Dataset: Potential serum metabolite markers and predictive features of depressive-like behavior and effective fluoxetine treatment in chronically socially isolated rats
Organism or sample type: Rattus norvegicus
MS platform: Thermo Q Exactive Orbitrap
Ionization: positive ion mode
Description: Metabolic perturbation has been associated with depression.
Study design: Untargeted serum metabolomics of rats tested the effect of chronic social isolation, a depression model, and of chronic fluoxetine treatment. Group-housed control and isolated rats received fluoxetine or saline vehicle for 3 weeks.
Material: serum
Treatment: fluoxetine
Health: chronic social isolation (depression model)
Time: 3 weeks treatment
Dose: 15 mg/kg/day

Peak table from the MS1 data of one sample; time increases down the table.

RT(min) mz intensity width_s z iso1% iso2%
7.35 128.107 2.9e5 26 - - -
7.35 366.336 2.5e5 23 1 32 -
7.35 370.367 2.4e5 62 - - -
7.35 70.065 1.7e5 70 - - -
7.35 284.330 1.6e5 126 - - -
7.35 299.138 1.5e5 17 - - -
7.35 148.042 1.4e5 63 - - -
7.35 172.133 1.4e5 29 - - -
7.35 181.988 1.3e5 36 - - -
7.35 390.336 1.3e5 27 1 30 -
7.35 368.351 1.1e5 20 - - -
7.35 110.521 8.9e4 23 - - -
7.35 384.346 5.7e4 99 - - -
7.35 239.148 5.7e4 43 - - -
7.35 180.065 4.6e4 13 - - -
7.35 186.981 4.4e4 26 - - -
7.35 167.118 3.7e4 16 - - -
7.41 166.053 1.7e6 13 - - -
7.41 144.982 1.6e6 40 - - -
7.41 224.095 1.3e6 10 - - -
7.41 316.211 8.6e5 13 - - -
7.41 146.980 7.1e5 40 - - -
7.41 364.138 6.4e5 13 1 24 -
7.41 186.148 4.5e5 13 - - -
7.41 174.112 2.7e5 13 - - -
7.41 360.273 2.3e5 13 - - -
7.41 413.140 1.9e5 16 - - -
7.41 83.080 1.3e5 16 - - -
7.41 109.521 1.0e5 59 - - -
7.41 100.112 8.7e4 27 - - -
7.41 368.424 8.6e4 139 - - -
7.41 201.991 8.2e4 20 - - -
7.41 138.091 7.9e4 49 - - -
7.41 181.059 6.7e4 46 - - -
7.41 328.320 6.2e4 43 - - -
7.41 83.046 6.0e4 63 - - -
7.41 135.091 5.8e4 16 - - -
7.41 213.982 5.6e4 20 - - -
7.41 130.061 3.8e4 36 - - -
7.41 101.073 3.7e4 60 - - -
